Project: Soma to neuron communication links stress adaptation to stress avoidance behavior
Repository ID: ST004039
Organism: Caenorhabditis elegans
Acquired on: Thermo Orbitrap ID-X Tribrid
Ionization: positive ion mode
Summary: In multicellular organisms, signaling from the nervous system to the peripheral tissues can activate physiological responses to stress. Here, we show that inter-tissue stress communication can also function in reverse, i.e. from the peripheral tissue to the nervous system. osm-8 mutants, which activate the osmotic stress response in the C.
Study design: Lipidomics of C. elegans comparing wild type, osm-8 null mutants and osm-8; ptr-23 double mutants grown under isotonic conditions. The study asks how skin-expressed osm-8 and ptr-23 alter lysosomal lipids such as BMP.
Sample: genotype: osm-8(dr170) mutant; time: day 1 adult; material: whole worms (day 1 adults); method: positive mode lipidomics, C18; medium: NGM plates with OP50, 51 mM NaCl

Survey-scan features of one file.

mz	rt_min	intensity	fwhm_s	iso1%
428.2641	5.47	9.6e4	64	-
402.3578	5.49	8.7e5	8	21
820.5486	5.49	4.6e5	14	51
838.5592	5.49	3.6e5	12	46
846.5856	5.49	2.4e5	21	52
616.4781	5.49	1.9e5	8	-
383.3309	5.49	1.4e5	40	-
446.2383	5.49	9.9e4	265	-
391.2679	5.49	8.4e4	43	-
772.5124	5.52	1.9e5	9	-
798.5065	5.52	1.1e5	6	-
813.5471	5.52	9.1e4	24	-
388.2331	5.54	2.4e5	397	-
756.5029	5.54	2.0e5	8	-
600.4684	5.54	8.7e4	73	-
832.5125	5.59	8.0e5	6	52
642.4646	5.59	4.4e5	8	57
787.5678	5.59	1.5e5	11	-
449.2944	5.59	1.2e5	152	-
846.5630	5.59	1.0e5	14	-
259.1904	5.62	6.7e5	9	-
388.3422	5.62	3.4e5	9	-
458.4204	5.62	3.0e5	9	-
414.3578	5.62	1.7e5	9	-
430.3890	5.62	1.0e5	17	-
465.2894	5.62	9.5e4	43	-
532.3480	5.62	9.0e4	373	-
458.3474	5.62	8.4e4	15	-
370.3315	5.64	3.9e5	8	-
818.5225	5.64	3.4e5	8	72
702.2132	5.64	2.6e5	9	48
1229.2653	5.64	1.3e5	14	-
336.2381	5.67	1.4e5	332	-
819.8456	5.67	1.2e5	11	-
799.5681	5.67	8.4e4	6	-
733.9495	5.69	3.8e5	9	71
1466.8920	5.69	1.9e5	9	84
826.5596	5.69	1.7e5	52	-
842.5902	5.69	8.3e4	18	-
490.3010	5.72	1.8e5	214	-
370.2589	5.72	9.4e4	97	-
784.5487	5.74	7.9e5	9	41
524.3710	5.74	3.7e5	8	-
774.5068	5.74	2.8e5	9	60
415.3572	5.74	1.8e5	11	-
756.5172	5.74	8.4e4	8	-
796.5488	5.77	2.1e5	29	-
780.5171	5.77	1.4e5	8	-
338.3418	5.80	4.5e5	11	31
354.3730	5.80	4.2e5	6	-
840.5753	5.80	1.6e5	15	52
584.4520	5.80	1.1e5	6	-
827.5625	5.80	9.2e4	27	-
828.5750	5.82	6.8e5	9	45
679.5619	5.82	5.0e5	8	43
536.4099	5.82	2.7e5	6	-
358.2589	5.82	1.5e5	163	-
560.4229	5.85	6.5e5	9	39
518.3760	5.85	6.5e5	8	29
574.4385	5.85	2.8e5	6	-
808.5487	5.85	2.5e5	12	45
531.3713	5.85	2.1e5	6	-
490.3462	5.85	1.8e5	6	-
760.5124	5.85	1.6e5	21	-
495.3006	5.85	1.1e5	9	-
517.2621	5.85	9.0e4	58	-
426.4306	5.87	4.1e5	6	27
804.5750	5.90	2.8e5	18	55
790.5594	5.90	1.6e5	21	49
532.3115	5.90	1.0e5	395	-
377.2363	5.90	1.0e5	332	-
430.4254	5.92	3.1e5	8	-
407.3496	5.92	2.2e5	6	-
917.5998	5.92	1.8e5	15	125
808.5126	5.92	1.8e5	8	-
688.9534	5.92	1.3e5	18	-
1292.3264	5.95	2.2e5	9	-
688.7025	5.95	1.3e5	18	-
1292.8284	5.95	1.3e5	9	-
404.3006	5.95	8.5e4	52	-
812.5226	5.97	7.5e5	8	54
816.5750	5.97	6.2e5	20	55
861.2175	5.97	3.0e5	9	154
646.4161	5.97	2.3e5	24	-
576.4180	5.97	2.1e5	9	-
489.3129	5.97	1.9e5	8	-
534.3716	5.97	1.6e5	6	-
517.3346	5.97	9.9e4	9	-
801.5828	6.00	9.2e4	11	-
418.3163	6.00	8.6e4	52	-
804.4689	6.02	2.6e5	8	42
788.5808	6.02	1.8e5	14	-
365.2366	6.02	1.1e5	216	-
370.3679	6.02	8.6e4	12	-
828.5750	6.05	5.2e5	11	57
760.5124	6.05	1.3e5	8	-
476.3295	6.07	6.0e5	8	27
504.3612	6.07	4.9e5	8	29
546.4075	6.07	4.2e5	8	33
459.3025	6.07	4.1e5	8	-
785.5521	6.07	2.8e5	18	-
772.5486	6.10	2.1e5	30	65
834.5280	6.10	2.0e5	8	-
822.5046	6.10	1.9e5	12	61
405.2677	6.10	1.1e5	167	-
776.5434	6.10	8.8e4	11	-
432.2228	6.10	8.3e4	103	-
426.3942	6.13	1.1e5	14	-
350.2537	6.13	1.0e5	272	-
798.5644	6.15	6.9e5	9	48
434.2748	6.18	3.0e5	303	-
562.3583	6.18	1.2e5	78	-
400.2330	6.18	1.1e5	403	-
386.2173	6.18	1.0e5	396	-
516.3166	6.18	9.1e4	412	-
861.2176	6.20	3.7e5	8	132
478.3010	6.20	2.7e5	304	-
750.5068	6.20	2.6e5	11	41
474.3061	6.20	1.8e5	161	-
646.1651	6.20	1.4e5	8	-
502.3374	6.20	1.2e5	114	-
359.2066	6.20	1.0e5	106	-
281.0995	6.20	9.3e4	33	-
351.2212	6.20	9.2e4	192	-
436.2541	6.23	3.7e5	496	23
822.5644	6.23	3.3e5	12	-
1291.3238	6.23	2.7e5	9	152
787.5679	6.23	2.5e5	18	-
438.2697	6.23	2.3e5	283	-
394.2435	6.23	2.0e5	362	-
346.1861	6.23	1.5e5	210	-
538.3222	6.23	1.3e5	81	-
456.4411	6.23	1.3e5	11	-
276.1442	6.23	1.1e5	201	-
528.3016	6.23	9.8e4	8	-
592.3325	6.23	9.7e4	15	-
379.1728	6.23	9.3e4	18	-
419.2389	6.23	9.3e4	58	-
449.2495	6.23	9.3e4	17	-
452.2854	6.23	9.0e4	62	-
525.3021	6.23	8.8e4	12	-
409.2194	6.23	8.6e4	59	-
562.3222	6.23	8.4e4	50	-
1206.7498	6.25	4.5e5	8	158
320.2068	6.25	3.3e5	494	-
804.8354	6.25	3.2e5	9	147
357.1520	6.25	2.4e5	12	-
462.2697	6.25	2.3e5	198	-
434.2384	6.25	2.2e5	377	-
818.5909	6.25	2.2e5	18	51
311.1463	6.25	1.8e5	149	-
403.1939	6.25	1.7e5	12	-
433.2544	6.25	1.7e5	12	-
377.2284	6.25	1.7e5	11	-
396.2228	6.25	1.6e5	335	-
413.1782	6.25	1.6e5	11	-
431.1887	6.25	1.6e5	9	-
401.1783	6.25	1.5e5	21	-
604.3810	6.25	1.4e5	6	-
271.1149	6.25	1.4e5	144	-
604.1293	6.25	1.3e5	9	-
467.2601	6.25	1.3e5	11	-
453.2096	6.25	1.3e5	11	-
489.2308	6.25	1.2e5	14	-
473.2359	6.25	1.2e5	14	-
427.1939	6.25	1.2e5	15	-
420.2229	6.25	1.2e5	374	-
451.2647	6.25	1.2e5	23	-
490.2646	6.25	1.1e5	84	-
435.2702	6.25	1.1e5	14	-
548.3065	6.25	1.1e5	161	-
517.2623	6.25	1.1e5	8	-
477.2305	6.25	1.1e5	17	-
369.1520	6.25	1.0e5	34	-
441.2465	6.25	1.0e5	85	-
389.2283	6.25	1.0e5	8	-
564.3743	6.25	9.9e4	278	-
327.2166	6.25	9.9e4	494	-
337.1621	6.25	9.2e4	106	-
486.3060	6.25	9.2e4	88	-
560.3426	6.25	9.0e4	155	-
487.2150	6.25	8.9e4	12	-
393.2238	6.25	8.8e4	8	-
497.2356	6.25	8.7e4	15	-
533.2572	6.25	8.7e4	20	-
417.2595	6.25	8.6e4	240	-
475.2150	6.25	8.6e4	8	-
557.2933	6.25	8.6e4	40	-
371.1678	6.25	8.4e4	11	-
364.2330	6.28	5.8e5	465	-
442.4255	6.28	5.6e5	8	31
420.2592	6.28	5.3e5	505	-
419.3496	6.28	5.2e5	9	26
376.2330	6.28	5.2e5	581	-
352.2330	6.28	3.8e5	152	-
422.2748	6.28	2.8e5	322	-
319.3360	6.28	2.5e5	9	-
476.2853	6.28	2.5e5	344	-
368.2279	6.28	2.2e5	55	-
425.2146	6.28	2.1e5	15	-
